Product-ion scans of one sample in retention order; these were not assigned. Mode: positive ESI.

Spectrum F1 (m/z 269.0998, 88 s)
52.047 50
84.081 85
84.960 77
85.065 54
93.070 72
97.065 105
181.084 138
182.018 64
197.049 60
207.100 75
209.116 60
209.129 91
213.074 116
243.054 101
253.106 149
269.100 999

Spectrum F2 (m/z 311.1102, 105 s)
50.973 36
55.975 45
70.065 71
85.018 45
86.097 71
115.076 94
123.080 73
125.021 60
139.075 59
154.012 53
169.048 57
211.131 83
223.094 100
311.110 999

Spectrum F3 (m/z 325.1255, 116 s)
59.050 53
70.065 143
71.880 42
72.081 121
83.049 57
84.081 62
86.096 104
87.067 38
95.049 40
96.125 41
97.065 57
115.076 93
116.071 56
123.081 44
125.061 49
135.117 45
174.202 43
223.094 102
245.300 50
248.890 41
255.212 51
284.849 45
325.126 999

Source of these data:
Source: Mus musculus
Acquired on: Q Exactive
Treatment: mono-colonized with Prevotella copri
Material: feces
Study: Mono-Colonized GF Reporter Mice
